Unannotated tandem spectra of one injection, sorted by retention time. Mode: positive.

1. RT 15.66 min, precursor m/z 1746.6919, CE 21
[164.4933]=814|[166.9364]=779|[196.3270]=787|[199.2320]=834|[324.9824]=803|[529.9978]=768|[573.9035]=924|[688.3981]=894
[875.2955]=900|[993.3770]=999

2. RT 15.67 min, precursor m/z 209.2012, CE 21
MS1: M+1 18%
[149.0232]=43|[209.2010]=999

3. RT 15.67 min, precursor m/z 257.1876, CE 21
[59.0666]=10|[60.0436]=9|[64.9789]=10|[132.1340]=10|[153.1445]=8|[194.0092]=11|[195.0127]=35|[196.0054]=16
[217.8913]=11|[257.1874]=999

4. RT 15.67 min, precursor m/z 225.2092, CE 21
[88.1121]=223|[100.1121]=774|[102.1277]=999

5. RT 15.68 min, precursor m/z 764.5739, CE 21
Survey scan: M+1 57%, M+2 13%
[102.1277]=999|[764.5739]=364

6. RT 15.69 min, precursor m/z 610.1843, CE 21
[74.0965]=123|[106.9199]=83|[202.0897]=115|[299.3060]=108|[355.0692]=629|[375.4399]=89|[415.0361]=83|[497.2728]=80
[537.5352]=162|[610.1849]=999

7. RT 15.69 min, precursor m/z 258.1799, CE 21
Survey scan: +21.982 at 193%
[67.9381]=33|[72.1036]=41|[72.9793]=39|[78.8838]=29|[196.0057]=75|[258.1791]=999

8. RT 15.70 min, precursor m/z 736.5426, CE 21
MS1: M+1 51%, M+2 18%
[96.0795]=23|[143.8778]=24|[223.1041]=25|[369.2277]=27|[370.1559]=31|[491.5504]=26|[551.3283]=51|[607.3920]=101
[663.4552]=122|[736.5426]=999

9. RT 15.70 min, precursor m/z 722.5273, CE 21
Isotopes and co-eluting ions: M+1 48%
[75.9717]=24|[97.8701]=23|[220.9335]=25|[280.2495]=23|[495.2651]=90|[551.3278]=250|[579.4035]=28|[607.3904]=287
[663.4529]=363|[722.5267]=999

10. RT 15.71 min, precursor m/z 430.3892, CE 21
[60.0809]=98|[64.9775]=151|[98.9845]=56|[105.0294]=33|[158.9640]=999|[208.9529]=48|[251.0081]=44|[295.8514]=35
[311.3002]=43|[430.3886]=76

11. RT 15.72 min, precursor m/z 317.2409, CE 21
[75.9892]=91|[95.9562]=84|[102.1277]=999|[131.1135]=71|[258.1992]=83|[299.1621]=133

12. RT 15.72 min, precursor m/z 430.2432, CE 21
[50.9375]=49|[60.0808]=108|[64.9773]=82|[83.9867]=54|[108.0812]=49|[158.9639]=999|[360.0293]=51|[392.3851]=50
[427.8234]=55|[430.2433]=705

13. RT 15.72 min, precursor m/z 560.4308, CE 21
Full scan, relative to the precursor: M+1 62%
[101.0188]=428|[120.1201]=440|[158.9635]=516|[170.1538]=999|[236.1155]=480|[490.7242]=456

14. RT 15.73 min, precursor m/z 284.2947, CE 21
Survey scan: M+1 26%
[284.0558]=14|[284.2946]=999

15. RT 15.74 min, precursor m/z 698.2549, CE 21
[74.0965]=278|[83.0890]=251|[144.1848]=206|[221.0846]=366|[225.0429]=433|[295.1026]=474|[355.2735]=229|[369.1217]=385
[698.2531]=999

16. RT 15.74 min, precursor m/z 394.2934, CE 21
[134.1450]=327|[149.0232]=779|[150.0273]=875|[209.1172]=999|[251.1987]=319

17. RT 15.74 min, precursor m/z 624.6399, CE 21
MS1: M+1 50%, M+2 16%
[68.0923]=159|[88.1120]=999|[110.8524]=155|[158.9636]=184|[415.3348]=166|[513.2547]=359|[566.5707]=284

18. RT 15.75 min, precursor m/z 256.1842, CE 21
[88.0756]=5|[125.1072]=6|[194.0092]=43|[256.1841]=999

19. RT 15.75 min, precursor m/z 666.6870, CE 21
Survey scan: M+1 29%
[102.1277]=999|[160.0657]=52|[181.9978]=51|[210.1328]=53|[467.2140]=68|[554.3350]=66|[563.8550]=63|[565.5640]=120
[610.4016]=63|[666.6871]=213

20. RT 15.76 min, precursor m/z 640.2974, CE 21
[102.1278]=999|[103.1312]=155|[199.9518]=122|[282.9164]=145|[337.4061]=124|[348.3176]=112|[364.0217]=116|[375.3643]=111
[538.5366]=221|[547.8506]=120

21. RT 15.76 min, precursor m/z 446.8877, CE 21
[69.9244]=271|[110.0145]=273|[149.0232]=637|[165.1473]=269|[174.9381]=999|[399.4324]=263

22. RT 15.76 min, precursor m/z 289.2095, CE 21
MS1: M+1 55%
[60.0658]=139|[88.1120]=999|[149.1636]=136|[159.1825]=135|[160.0499]=132|[202.0897]=200|[221.1019]=155

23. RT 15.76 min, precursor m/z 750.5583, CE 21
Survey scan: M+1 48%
[88.1120]=999|[750.5581]=510

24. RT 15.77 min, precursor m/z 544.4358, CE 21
[77.0154]=388|[92.9929]=400|[98.1366]=338|[115.8657]=400|[196.0570]=396|[227.0833]=999|[227.1288]=396|[263.7164]=324

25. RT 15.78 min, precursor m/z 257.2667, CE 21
[83.1140]=9|[101.9800]=9|[168.9837]=9|[174.8818]=9|[195.0130]=25|[196.0049]=11|[205.8703]=8|[257.2668]=999

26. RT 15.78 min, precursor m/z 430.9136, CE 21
[60.0809]=119|[64.9773]=167|[98.9841]=81|[101.8696]=34|[104.0022]=34|[146.0698]=35|[158.9640]=999|[248.1465]=36
[407.0540]=34|[430.9151]=152

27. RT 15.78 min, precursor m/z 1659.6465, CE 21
[208.8302]=935|[238.3131]=819|[396.5856]=907|[407.4565]=900|[426.3580]=877|[605.6760]=814|[615.5973]=850|[636.9886]=899
[745.0957]=999|[1245.3606]=986

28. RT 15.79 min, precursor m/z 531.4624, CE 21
[133.1292]=310|[142.1227]=999|[142.1590]=489|[170.8457]=282|[261.9179]=305|[285.9577]=302|[308.9050]=361|[334.3545]=351
[342.2659]=297|[508.5092]=317

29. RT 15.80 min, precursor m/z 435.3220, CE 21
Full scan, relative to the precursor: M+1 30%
[93.4757]=183|[110.4058]=221|[146.6336]=183|[149.1636]=194|[224.4292]=190|[435.3272]=999

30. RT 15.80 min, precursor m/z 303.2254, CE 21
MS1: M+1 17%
[88.1120]=200|[96.8931]=90|[102.1277]=999

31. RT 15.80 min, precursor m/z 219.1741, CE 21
[58.9174]=18|[65.0252]=22|[116.0630]=21|[149.9754]=21|[163.0748]=23|[172.8800]=23|[202.7767]=19|[202.7899]=20
[219.1743]=999

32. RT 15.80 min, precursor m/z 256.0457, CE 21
[125.1073]=108|[157.0795]=75|[194.0092]=627|[256.0459]=999

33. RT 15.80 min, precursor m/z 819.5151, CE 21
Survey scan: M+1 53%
[156.1379]=999|[156.1751]=921|[207.8080]=938|[219.7537]=829|[364.0351]=792|[434.7648]=894|[530.8148]=873|[793.9662]=914

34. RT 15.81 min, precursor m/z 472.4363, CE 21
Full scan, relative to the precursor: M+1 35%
[80.9480]=307|[102.1277]=999|[120.9635]=374|[281.8843]=320|[447.9359]=369

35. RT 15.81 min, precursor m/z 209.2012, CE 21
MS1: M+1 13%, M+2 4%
[149.0232]=42|[167.0338]=8|[209.2010]=999

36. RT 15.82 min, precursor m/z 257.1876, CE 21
[72.0993]=10|[109.8551]=9|[113.9142]=9|[195.0124]=31|[196.0056]=11|[235.0950]=9|[257.1875]=999

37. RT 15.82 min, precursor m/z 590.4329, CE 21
[102.1277]=999|[121.0453]=138|[282.7811]=155|[350.0192]=153|[438.4463]=144|[590.4264]=367

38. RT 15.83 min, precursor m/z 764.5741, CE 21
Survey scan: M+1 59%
[102.1276]=999|[764.5740]=402

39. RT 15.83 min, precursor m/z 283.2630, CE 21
[89.0598]=70|[154.2024]=54|[283.2632]=999

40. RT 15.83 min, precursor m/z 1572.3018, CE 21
[207.2460]=484|[239.8311]=464|[263.8857]=484|[269.4702]=481|[632.0222]=490|[1188.3488]=546|[1540.8488]=999

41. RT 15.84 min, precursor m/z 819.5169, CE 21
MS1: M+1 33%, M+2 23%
[125.0452]=825|[167.9317]=902|[229.7824]=887|[246.9798]=934|[272.1672]=851|[350.8977]=999|[354.3292]=918|[386.7811]=968

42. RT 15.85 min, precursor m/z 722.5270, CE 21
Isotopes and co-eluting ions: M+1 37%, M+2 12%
[104.0060]=27|[144.1733]=27|[211.8208]=33|[225.2832]=26|[459.9000]=27|[495.2661]=116|[551.3279]=203|[607.3915]=268
[663.4520]=322|[722.5267]=999

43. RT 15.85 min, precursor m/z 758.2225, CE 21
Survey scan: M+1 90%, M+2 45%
[221.0849]=59|[281.0514]=125|[299.0618]=271|[341.0180]=64|[355.0703]=106|[359.0286]=114|[415.0364]=122|[429.0894]=129
[503.1076]=93|[758.2219]=999

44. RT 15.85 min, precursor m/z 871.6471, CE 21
[97.9854]=131|[209.2015]=999|[308.8973]=137|[393.8774]=154|[495.7318]=156|[499.9401]=169|[603.4726]=129|[871.6536]=180

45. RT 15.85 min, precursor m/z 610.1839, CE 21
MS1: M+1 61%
[133.0975]=101|[148.9175]=95|[170.8287]=95|[285.0104]=131|[299.0614]=136|[355.0696]=710|[358.7896]=99|[537.5317]=153
[551.1451]=96|[610.1828]=999

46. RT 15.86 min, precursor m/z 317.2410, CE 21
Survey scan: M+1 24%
[102.1277]=999|[209.7540]=102|[230.9182]=122|[256.7704]=92|[266.1734]=95|[294.7107]=90

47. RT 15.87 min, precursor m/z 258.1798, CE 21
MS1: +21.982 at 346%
[67.0314]=34|[196.0054]=88|[258.1787]=999

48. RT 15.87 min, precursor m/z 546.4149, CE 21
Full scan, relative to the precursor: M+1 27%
[77.9729]=276|[80.9480]=351|[136.0373]=292|[140.8542]=256|[156.1383]=999|[222.7542]=256|[298.1773]=238

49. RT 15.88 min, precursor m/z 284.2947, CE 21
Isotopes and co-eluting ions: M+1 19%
[284.0555]=8|[284.2945]=999

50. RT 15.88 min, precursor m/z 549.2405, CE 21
[59.8923]=476|[104.9019]=388|[159.9366]=376|[202.7979]=376|[413.2650]=999

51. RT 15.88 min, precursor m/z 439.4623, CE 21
[50.9701]=999|[80.9751]=929|[86.9592]=862

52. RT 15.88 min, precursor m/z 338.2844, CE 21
[83.0856]=62|[256.2635]=691|[303.3047]=61|[321.3150]=148|[338.2860]=999

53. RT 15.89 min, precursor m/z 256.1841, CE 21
[125.1072]=5|[194.0092]=46|[256.1841]=999

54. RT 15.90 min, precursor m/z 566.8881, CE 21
[158.9641]=999|[282.2788]=612|[283.2825]=532|[299.3058]=521|[300.3084]=579|[310.3297]=383|[311.3139]=897|[327.3361]=364
[328.3403]=521|[430.9119]=516

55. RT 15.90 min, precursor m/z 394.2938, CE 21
[79.9903]=426|[109.0393]=392|[133.8388]=387|[195.0055]=388|[199.0822]=385|[209.1176]=999|[225.0620]=378|[284.9576]=448
[394.2962]=596

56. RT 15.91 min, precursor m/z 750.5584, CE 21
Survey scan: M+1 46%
[88.1120]=999|[750.5581]=546

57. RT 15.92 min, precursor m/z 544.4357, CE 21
[158.9641]=882|[227.0833]=999|[383.9211]=687

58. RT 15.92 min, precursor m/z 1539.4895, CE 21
[179.5927]=848|[199.7531]=793|[221.2000]=719|[309.2443]=925|[378.4568]=732|[438.1336]=744|[570.4017]=762|[999.9712]=809
[1480.8468]=999

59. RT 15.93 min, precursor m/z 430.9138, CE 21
[60.0809]=75|[64.9775]=90|[70.9431]=37|[98.9843]=74|[158.9639]=999|[311.2941]=57|[311.9434]=35|[354.0509]=38
[420.3070]=40|[430.9152]=162

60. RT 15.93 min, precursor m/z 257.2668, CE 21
[52.9421]=8|[86.0757]=7|[86.1093]=8|[109.0189]=8|[156.8776]=8|[158.1403]=7|[195.0126]=26|[250.1194]=8
[257.2670]=999

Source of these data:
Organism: Homo sapiens; human cytomegalovirus
Mass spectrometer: Thermo Orbitrap Exploris 240
Preparation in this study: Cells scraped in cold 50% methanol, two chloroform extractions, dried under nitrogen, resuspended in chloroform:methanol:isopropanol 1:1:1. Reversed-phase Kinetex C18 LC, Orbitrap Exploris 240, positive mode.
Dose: 100 ug/mL
Method: positive mode, reversed phase C18
Material: cultured primary fibroblast cells
Strain: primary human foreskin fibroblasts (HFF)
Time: 72 hours post infection
Treatment: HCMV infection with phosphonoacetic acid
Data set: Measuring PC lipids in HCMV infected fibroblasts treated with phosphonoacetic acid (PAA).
